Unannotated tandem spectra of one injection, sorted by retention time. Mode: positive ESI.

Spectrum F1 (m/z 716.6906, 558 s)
# Peak m/z	rel_int
59.0631	380
339.2880	13
412.3495	5
575.5050	5
601.5175	6
605.5515	5
606.5571	10
628.5315	6
681.5969	9
716.6907	999

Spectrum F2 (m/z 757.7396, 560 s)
# Peak m/z	rel_int
55.0579	7
83.0870	15
100.1133	309
184.0727	13
264.2741	6
337.2395	32
338.2428	31
355.2491	6
577.5685	8
675.5859	205
681.6158	12
697.5855	98
698.4833	10
739.6262	21
755.1557	5
755.1887	7
755.2579	16
755.3477	7
757.7390	999

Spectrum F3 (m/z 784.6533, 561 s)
# Peak m/z	rel_int
184.0742	35
264.2692	44
321.2114	35
337.2414	42
407.3182	11
440.3268	7
504.3474	79
579.5345	8
586.5864	20
590.4557	145
591.4617	15
600.4687	12
601.5090	8
604.6013	59
622.5978	8
689.6444	12
696.5831	49
702.6159	14
725.5002	12
766.6526	150
767.4669	8
784.6453	999

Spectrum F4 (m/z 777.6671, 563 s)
# Peak m/z	rel_int
59.0628	109
184.0767	6
321.2101	6
575.4993	6
592.5382	11
605.5500	14
606.5500	6
660.6594	6
662.6143	184
717.5721	10
760.6127	5
775.1994	5
777.6652	999

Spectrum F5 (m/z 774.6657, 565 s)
# Peak m/z	rel_int
184.0733	211
264.2678	21
265.2586	20
338.3380	26
339.2896	91
360.3491	23
475.3757	67
477.3908	74
503.4030	30
547.4704	24
561.4893	33
573.4846	92
575.4993	21
594.5801	29
603.5325	999
633.5737	52
640.6238	59
659.5951	115
739.6587	24
756.7198	88
757.6381	30
757.6735	26

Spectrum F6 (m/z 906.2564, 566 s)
# Peak m/z	rel_int
221.0849	27
281.0533	25
295.1050	17
341.0233	40
355.0691	108
429.0889	133
503.1120	18
504.3466	14
589.5093	18
603.5311	16
617.5308	22
723.6194	14
847.6238	15
847.6966	32
848.7002	25
870.7643	29
871.7739	17
872.6996	31
889.2217	15
894.6952	19
896.7013	19
906.2532	999

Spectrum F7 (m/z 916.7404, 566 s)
# Peak m/z	rel_int
184.0727	37
261.2219	39
279.2313	29
339.2891	27
597.4816	21
599.5010	279
601.5160	180
602.5203	75
603.5322	823
615.4928	39
616.5014	91
617.5107	999
618.5159	86
619.5223	144
821.4720	21
851.5123	15
858.6895	426
863.7426	59
872.7051	16
881.7556	998
899.7578	164
913.8417	15

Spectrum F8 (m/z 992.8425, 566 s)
# Peak m/z	rel_int
264.2685	81
427.3054	32
530.5267	56
532.5431	12
548.5366	173
566.5482	29
574.5527	32
576.5677	20
894.6884	27
895.6914	16
974.8347	999
992.8423	874

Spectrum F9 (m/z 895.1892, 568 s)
# Peak m/z	rel_int
146.9818	123
184.0731	33
467.2551	35
575.4995	32
576.5082	107
577.5133	113
578.5201	44
579.5259	42
602.5168	52
603.5230	63
604.5336	51
605.5445	53
689.6415	228
690.6469	119
711.6236	754
712.6272	397
835.6186	999
836.6202	767
859.7625	149
877.7708	36
892.8273	40
895.1928	521

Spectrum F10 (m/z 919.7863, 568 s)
# Peak m/z	rel_int
339.2881	24
340.2909	18
492.3711	12
573.4904	20
574.4904	26
576.4976	12
600.5065	18
601.5168	350
602.5208	671
603.5321	174
604.5362	338
606.5495	14
618.5247	15
619.5205	37
620.5322	66
756.6213	17
774.6489	23
861.7070	23
866.7676	72
883.7858	13
884.7752	999
902.7811	171

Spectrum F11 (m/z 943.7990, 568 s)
# Peak m/z	rel_int
59.0629	21
184.0753	10
237.0875	9
601.5169	9
602.5128	9
602.5336	13
604.5314	22
625.5325	7
626.5226	9
630.5617	19
644.5336	13
646.5409	16
844.6783	45
883.5754	11
885.7134	42
885.7546	12
894.7222	34
895.7012	10
908.7798	115
926.7738	10
940.7589	8
943.8046	999

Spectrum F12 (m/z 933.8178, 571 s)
# Peak m/z	rel_int
59.0631	46
184.0731	9
601.5187	11
602.5197	23
603.5369	6
604.5346	6
633.5156	10
634.5118	19
636.5316	11
874.7144	23
875.7173	157
894.6985	16
895.6996	8
898.7918	15
911.6946	6
916.8060	6
933.8160	999

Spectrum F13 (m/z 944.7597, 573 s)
# Peak m/z	rel_int
184.0734	51
491.3742	63
493.3876	12
501.3931	34
503.4077	19
531.4018	12
569.3295	24
599.5029	86
601.5180	38
603.5303	12
627.5344	25
629.5491	24
759.6314	24
781.6334	35
788.6398	27
798.6670	11
799.6707	43
801.6871	13
886.7238	676
909.7897	120
927.7957	15
944.7576	999

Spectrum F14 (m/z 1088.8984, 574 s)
# Peak m/z	rel_int
264.2697	19
427.3056	34
602.5902	10
614.5898	13
620.5923	11
621.6031	19
622.6060	17
626.5867	66
628.6032	30
644.5932	124
646.6105	35
662.6061	29
664.6228	14
711.6279	20
835.6180	55
894.6901	999
1053.8885	37
1070.8910	977
1071.8965	31
1088.8960	688

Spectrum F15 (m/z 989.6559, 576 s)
# Peak m/z	rel_int
100.1127	14
116.9674	30
195.0365	618
217.0133	19
689.6508	23
690.6367	22
690.6653	24
794.6241	15
795.6433	881
822.4924	39
872.7073	46
873.7054	33
894.4956	22
894.6829	84
908.5309	107
908.7186	16
954.5964	26
954.6234	14
954.6350	17
972.6058	47
972.6494	18
989.6544	999

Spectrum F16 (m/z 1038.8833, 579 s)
# Peak m/z	rel_int
239.2372	59
264.2684	32
267.2694	20
383.2798	57
401.2903	131
427.3061	80
429.3210	43
574.5527	23
576.5696	15
592.5642	66
594.5813	148
602.5831	95
610.5748	18
612.5917	298
620.5963	265
638.6059	98
640.6188	24
844.6785	104
1003.8681	117
1020.8779	999
1021.8781	67
1038.8831	779

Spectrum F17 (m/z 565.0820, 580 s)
# Peak m/z	rel_int
116.9684	32
134.9806	10
159.0133	10
195.0364	265
268.9512	36
295.0019	21
310.9972	45
329.0088	122
353.0447	28
371.0547	999
565.0840	76

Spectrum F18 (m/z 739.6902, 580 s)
# Peak m/z	rel_int
59.0629	760
339.2904	184
409.3321	186
425.3954	271
437.3629	387
438.3692	620
439.3778	329
440.3799	496
465.3897	594
466.3938	922
493.4208	169
494.4250	283
524.4742	484
550.4932	217
551.4944	318
552.5063	999
578.5158	214
606.5535	763
634.5728	217
689.6243	124
689.6559	180
722.6366	127

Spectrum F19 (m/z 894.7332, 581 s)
# Peak m/z	rel_int
146.9819	41
465.3558	45
467.3722	53
549.4815	157
575.5031	151
577.5180	999
579.5331	62
596.4772	62
597.4772	101
598.4886	130
599.4906	155
603.5322	511
605.5490	122
689.6429	105
709.6188	39
711.6234	391
738.6193	37
749.6513	55
835.6155	651
859.7738	240
877.7700	299
891.8240	42

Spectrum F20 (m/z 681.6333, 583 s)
# Peak m/z	rel_int
123.1218	27
341.3048	174
396.3638	145
397.3583	77
425.3963	50
439.1889	38
496.2521	14
496.2870	52
551.3212	43
552.3109	71
552.3672	29
607.3971	45
608.3901	172
608.4160	75
663.5845	31
663.6299	999
664.4542	961
681.6281	746

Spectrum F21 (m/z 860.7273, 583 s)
# Peak m/z	rel_int
59.0621	20
88.0764	14
100.1139	5
184.0738	63
185.0757	7
547.4716	6
549.4883	37
573.4866	10
575.5029	38
577.5128	15
601.5199	145
603.5335	91
675.6273	139
719.6887	10
799.6799	8
825.6929	6
843.7092	25
857.9708	7
860.7180	999

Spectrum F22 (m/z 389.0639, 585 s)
# Peak m/z	rel_int
116.9684	289
134.9788	42
152.9877	19
195.0365	999
329.0086	14
371.0563	173
389.0659	52

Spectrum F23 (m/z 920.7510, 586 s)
# Peak m/z	rel_int
465.3568	74
467.3741	104
491.3704	110
493.3925	79
501.3954	36
503.4046	46
507.3871	37
575.5005	272
577.5155	68
601.5171	432
603.5332	999
604.5306	69
605.5468	355
619.5272	83
620.5294	164
621.5379	168
735.6337	85
764.6357	98
775.6628	100
777.6790	37
885.7884	500
903.8027	181

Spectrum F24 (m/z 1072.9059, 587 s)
# Peak m/z	rel_int
262.2532	10
264.2680	43
427.3060	19
602.5826	12
610.5906	26
612.6068	20
624.6238	18
628.6006	128
630.6160	60
646.6100	30
648.6264	9
1046.8955	18
1054.8961	793
1072.9043	999

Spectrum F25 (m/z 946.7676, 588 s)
# Peak m/z	rel_int
465.3930	20
491.3708	116
493.3872	113
501.3921	36
503.4074	48
505.4209	26
507.3658	18
599.4983	20
600.5076	19
601.5165	206
603.5320	37
629.5472	16
677.5587	22
761.6463	62
783.6463	54
789.6443	35
790.6514	77
800.6778	21
801.6746	91
888.7271	22
911.8003	37
946.7665	999

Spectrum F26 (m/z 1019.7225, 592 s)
# Peak m/z	rel_int
116.9685	50
195.0367	999
763.5731	11
824.6788	10
825.6821	33
895.6973	25
1019.7222	772

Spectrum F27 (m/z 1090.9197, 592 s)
# Peak m/z	rel_int
264.2684	24
616.6053	17
628.6004	116
630.6168	43
646.6127	98
648.6243	42
666.6366	11
790.6548	15
791.6573	47
1072.9073	999
1073.9183	31
1090.9114	565

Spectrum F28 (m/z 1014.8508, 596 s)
# Peak m/z	rel_int
145.0500	7
267.2668	21
285.2390	14
313.2733	168
341.3036	27
401.2896	30
411.3085	25
429.3199	74
551.5005	214
569.4977	7
569.5198	14
579.5308	47
597.5420	6
741.5875	12
850.7050	12
900.7233	8
954.6638	22
970.7214	7
996.6555	7
997.6694	7
1011.6370	10
1014.8494	999

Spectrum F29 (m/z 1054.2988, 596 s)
# Peak m/z	rel_int
195.0387	7
221.0829	34
253.0868	37
264.2688	13
281.0508	52
295.1024	16
341.0167	22
355.0693	128
369.1213	12
415.0374	17
429.0875	80
503.1052	49
577.1249	21
616.6010	19
617.6014	28
634.6180	12
635.6150	27
860.7171	8
1035.8926	288
1036.9006	48
1037.2782	24
1054.2943	999

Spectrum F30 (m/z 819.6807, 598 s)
# Peak m/z	rel_int
263.2378	66
519.4401	424
520.4430	635
521.4547	639
522.4575	875
524.4760	87
545.4554	223
546.4591	432
547.4704	674
548.4726	999
549.4856	103
550.4909	200
573.4865	466
574.4893	870
575.5018	241
576.5046	524
601.5174	249
602.5209	619
604.5356	148
784.6898	66
802.6976	357
817.0975	66

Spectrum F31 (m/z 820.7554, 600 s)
# Peak m/z	rel_int
519.4393	208
520.4427	557
521.4494	774
522.4589	774
523.4625	802
546.4573	498
547.4651	792
548.4742	824
549.4778	999
550.4898	193
551.4936	224
573.4816	166
574.4908	609
575.4945	920
576.5048	558
577.5088	817
579.5257	184
602.5184	272
603.5253	434
604.5334	248
605.5369	401
803.7006	431

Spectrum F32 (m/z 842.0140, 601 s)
# Peak m/z	rel_int
121.0969	30
133.0846	21
184.0723	999
503.5027	20
541.4321	42
543.4371	84
545.4542	169
545.4987	42
569.4568	227
575.4965	456
577.4985	174
577.5264	163
578.5250	43
601.5893	44
603.5294	89
629.9901	148
707.5787	48
824.7527	260
842.0264	236

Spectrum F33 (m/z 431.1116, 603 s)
# Peak m/z	rel_int
116.9682	215
134.9783	39
152.9883	21
195.0364	744
237.0836	999
431.1120	74

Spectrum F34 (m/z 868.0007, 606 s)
# Peak m/z	rel_int
184.0752	260
533.4567	405
535.4738	999
547.4759	718
549.5010	289
551.4981	229
559.4791	476
561.4852	946
563.7842	393
563.8011	351
564.7989	428
573.4816	521
575.5035	323
577.5275	351
578.5106	359
579.5223	426
587.5135	441
601.5154	462
611.8857	361
684.5909	255
850.7570	379
851.7284	227

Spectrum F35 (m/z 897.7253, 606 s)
# Peak m/z	rel_int
245.2267	32
261.2219	79
262.2252	35
263.2372	86
264.2408	41
317.2476	28
337.2734	70
338.2769	41
339.2889	33
597.4835	380
598.4863	514
599.4968	735
600.5002	866
601.5160	387
602.5161	479
604.5330	27
618.5139	28
626.5186	29
862.7311	189
879.7368	41
880.7371	999
894.8902	78

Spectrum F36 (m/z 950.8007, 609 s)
# Peak m/z	rel_int
339.2887	13
381.2976	14
463.3796	29
464.3857	14
465.3923	38
491.3729	29
493.3879	216
495.4038	17
509.3826	112
601.5153	18
603.5326	197
605.5493	37
619.5280	29
679.5709	32
748.6367	12
763.6680	49
773.6219	18
774.6583	25
791.6596	13
792.6674	27
805.7125	13
950.7971	999

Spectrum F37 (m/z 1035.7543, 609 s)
# Peak m/z	rel_int
116.9671	51
195.0362	999
264.2697	47
265.2695	24
615.6315	25
799.6710	11
821.7621	14
841.6567	61
851.7162	11
853.7117	15
877.7080	42
901.7250	36
1032.8813	36
1032.9252	28
1035.7568	780

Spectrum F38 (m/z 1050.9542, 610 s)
# Peak m/z	rel_int
195.0356	29
264.2689	65
401.2881	16
604.6035	25
614.6210	64
632.6321	164
650.6427	22
1032.9122	999

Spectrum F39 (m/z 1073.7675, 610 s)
# Peak m/z	rel_int
116.9681	51
195.0363	999
879.7424	17
1070.4233	16
1070.4728	18
1073.7716	635

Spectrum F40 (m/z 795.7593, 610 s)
# Peak m/z	rel_int
211.2068	11
239.2378	18
265.2516	11
313.2751	15
493.4242	31
494.4291	52
495.4395	239
496.4437	387
521.4567	522
522.4601	999
523.4722	291
524.4752	522
549.4869	338
550.4906	774
551.5026	73
552.5058	188
577.5165	158
578.5220	428
605.5487	15
606.5518	52
778.6985	22
793.1761	15

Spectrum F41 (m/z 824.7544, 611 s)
# Peak m/z	rel_int
521.4531	46
522.4526	24
523.4662	104
524.4675	87
525.4734	93
526.4824	69
527.4830	43
547.4695	60
548.4763	39
549.4825	167
550.4821	193
551.4899	182
552.4958	106
553.5008	67
575.5010	60
576.5084	33
577.5104	111
578.5099	135
579.5154	108
603.5337	21
606.5389	17
824.7482	999

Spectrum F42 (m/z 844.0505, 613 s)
# Peak m/z	rel_int
125.0028	11
184.0733	999
185.0729	13
547.4742	69
575.5040	142
659.5902	152

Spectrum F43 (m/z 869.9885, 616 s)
# Peak m/z	rel_int
184.0742	999
185.0782	219
195.0433	100
509.4931	162
535.4627	373
535.4995	83
537.4805	166
549.4846	126
563.5126	85
595.5641	131
598.4936	219
603.5365	44
811.6132	102

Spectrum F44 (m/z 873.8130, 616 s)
# Peak m/z	rel_int
245.2274	37
261.2221	41
263.2380	112
264.2418	56
313.2746	41
337.2745	47
339.2902	46
573.4845	621
574.4875	827
575.4986	830
576.5020	999
577.5168	170
578.5190	268
599.5004	575
600.5031	816
601.5162	594
602.5178	833
603.5350	66
604.5352	153
838.7341	165
856.7412	900
870.9698	93

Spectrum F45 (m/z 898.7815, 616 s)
# Peak m/z	rel_int
245.2273	53
261.2225	56
263.2374	131
265.2532	61
319.2637	44
337.2747	89
339.2896	101
525.4653	37
599.4987	999
601.1062	33
601.5135	873
602.5521	81
602.9183	62
603.1232	82
603.3182	52
603.5271	232
617.5117	34
627.5316	36
863.7463	182
881.7518	949
895.9042	91
898.7774	554

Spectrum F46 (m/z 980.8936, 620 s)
# Peak m/z	rel_int
83.0866	71
100.1131	999
602.5200	49
977.7156	75

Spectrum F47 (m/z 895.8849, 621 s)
# Peak m/z	rel_int
88.0780	111
184.0734	126
251.2419	103
263.2320	79
265.2613	91
319.2488	78
550.4738	90
551.4939	86
573.4942	157
587.5005	978
589.5120	971
591.5270	110
599.4955	563
601.5154	999
603.5371	177
615.5290	209
711.6166	97
712.6267	156
712.6529	122
836.6158	262
869.7677	154
886.7855	81

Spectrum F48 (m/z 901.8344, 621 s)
# Peak m/z	rel_int
59.0628	19
184.0740	71
263.2361	25
264.2402	25
265.2496	20
339.2883	25
340.2944	19
576.5049	17
577.5092	17
578.5188	20
599.4996	84
600.5051	340
601.5107	749
602.5173	999
603.5253	829
604.5298	781
605.5388	130
606.5413	89
628.5305	17
866.7543	63
884.7684	717
898.9012	45

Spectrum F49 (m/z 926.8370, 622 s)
# Peak m/z	rel_int
576.5074	44
577.5103	52
598.4888	35
599.4964	90
600.5029	167
601.5112	388
602.5187	410
603.5250	440
604.5371	115
605.5396	109
625.5165	111
626.5210	434
627.5266	684
628.5366	482
629.5410	617
630.5560	67
631.5558	85
652.5367	41
653.5387	60
891.7712	115
909.7792	999
923.8305	43

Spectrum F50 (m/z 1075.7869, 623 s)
# Peak m/z	rel_int
116.9692	47
195.0364	999
848.7595	13
880.7325	35
881.7411	177
1075.7823	884

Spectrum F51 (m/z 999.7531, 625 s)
# Peak m/z	rel_int
116.9690	49
134.9786	18
142.1239	11
143.1183	19
152.9919	12
195.0362	999
575.5021	43
601.5067	12
601.5361	28
602.5137	10
603.5234	19
603.5461	18
604.5216	16
879.7300	17
900.7422	25
939.7557	122
982.6828	48
996.6288	11
999.7469	724

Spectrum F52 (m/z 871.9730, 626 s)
# Peak m/z	rel_int
125.0003	36
184.0729	999
185.0740	101
573.4718	46
573.4925	59
574.4777	33
574.4983	52
575.5016	72
577.5207	31
597.4800	38
599.5060	61
600.4929	77
601.5150	38
603.5407	41
853.6778	33
853.7304	195
853.7615	53
854.7308	61

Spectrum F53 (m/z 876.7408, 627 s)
# Peak m/z	rel_int
263.2367	40
264.2406	33
265.2512	38
266.2559	27
313.2732	20
314.2764	18
339.2885	22
340.2928	21
574.4893	29
575.5009	460
576.5034	960
577.5069	999
578.5187	708
579.5219	689
601.5169	287
602.5192	804
603.5225	889
604.5363	350
605.5385	410
841.7523	55
859.7626	331
873.9749	63

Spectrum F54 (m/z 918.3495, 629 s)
# Peak m/z	rel_int
612.8859	104
613.8909	999
614.8942	105
918.3503	974

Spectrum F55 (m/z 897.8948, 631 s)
# Peak m/z	rel_int
184.0751	198
207.9996	198
598.4944	142
598.6084	86
599.5089	257
600.5099	999
601.5274	171
602.5081	400
603.5339	229
690.6507	122
810.5932	33
838.6191	67
838.7990	135
862.7880	103
880.7402	346
880.7568	484
894.8815	105

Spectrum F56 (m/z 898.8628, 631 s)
# Peak m/z	rel_int
184.0733	49
261.2201	18
263.2346	15
265.2498	18
313.2794	18
337.2768	14
339.2918	29
551.5067	27
575.4984	14
577.5186	161
597.4926	21
597.5917	16
599.5035	772
601.5178	999
603.5328	99
625.5284	32
769.6656	14
881.7590	340
895.9075	16

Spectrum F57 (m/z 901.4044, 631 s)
# Peak m/z	rel_int
245.2272	18
263.2381	52
264.2411	16
265.2536	51
337.2743	18
339.2902	54
340.2928	19
599.5024	120
600.5059	99
601.5145	999
602.5186	569
603.5303	702
604.5342	407
605.5513	26
606.5503	23
627.5331	16
628.5361	16
865.7599	20
866.7657	45
883.7717	139
884.7737	296
898.9062	32

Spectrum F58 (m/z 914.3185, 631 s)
# Peak m/z	rel_int
589.5151	18
599.5020	10
600.5016	10
601.5170	253
603.5387	29
604.5383	11
608.8520	22
609.8589	329
610.8705	374
611.8790	216
612.8843	131
613.8930	50
614.5255	16
615.5327	292
616.5446	15
617.5505	195
623.5037	28
625.5129	13
897.7822	55
905.7555	148
905.7974	14
914.3203	999

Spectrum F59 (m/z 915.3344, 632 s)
# Peak m/z	rel_int
59.0630	50
589.5211	17
599.4981	12
600.5095	9
601.5164	238
602.5228	95
603.5345	19
609.8663	34
610.8719	374
611.8779	394
612.8823	237
613.8928	90
614.8922	9
615.5347	250
616.5381	106
617.5450	245
618.5523	82
629.5515	16
897.7896	42
898.7856	14
898.8139	10
915.3309	999

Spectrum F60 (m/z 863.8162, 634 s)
# Peak m/z	rel_int
265.2538	21
549.4882	22
550.4901	36
561.4878	40
562.4918	72
563.5024	548
564.5066	999
565.5184	215
566.5219	397
575.5028	303
576.5065	591
577.5190	296
578.5219	577
589.5187	466
590.5225	961
591.5333	110
592.5374	209
603.5331	160
604.5381	350
618.5541	27
846.7594	85
861.0266	40

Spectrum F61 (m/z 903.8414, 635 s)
# Peak m/z	rel_int
247.2427	11
265.2529	41
266.2564	21
339.2895	27
340.2917	17
576.5038	13
601.5157	23
602.5204	59
602.6000	19
603.5305	730
604.5342	999
605.5452	52
606.5452	53
632.5664	12
868.7768	16
886.7902	144
900.9163	30

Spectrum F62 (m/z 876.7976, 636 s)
# Peak m/z	rel_int
239.2372	41
247.2423	30
265.2523	95
313.2736	38
339.2892	54
575.4999	224
577.5120	993
578.5264	80
578.5498	41
578.8859	69
579.0889	107
579.2758	103
579.4575	55
579.5181	52
601.6023	37
603.5274	999
604.5634	31
605.1413	39
605.5389	192
859.7692	224
873.9865	74
876.7903	449

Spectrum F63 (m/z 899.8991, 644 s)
# Peak m/z	rel_int
184.0725	69
265.2552	40
339.2840	44
575.5040	52
577.5148	129
589.5157	101
591.5266	221
593.5399	67
599.5021	359
600.5038	758
601.5157	529
602.5202	999
603.5276	310
604.5338	65
605.5410	70
617.5468	234
619.5600	35
864.7440	42
882.7587	483
896.9186	35

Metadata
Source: Mus musculus
Genotype: wild type
Method: QTOF positive mode
Treatment: high-fat diet (54% kcal lard)
Strain: BKS (C57BLKS/J)
Time: 36 weeks of age
Material: sciatic nerve
Study: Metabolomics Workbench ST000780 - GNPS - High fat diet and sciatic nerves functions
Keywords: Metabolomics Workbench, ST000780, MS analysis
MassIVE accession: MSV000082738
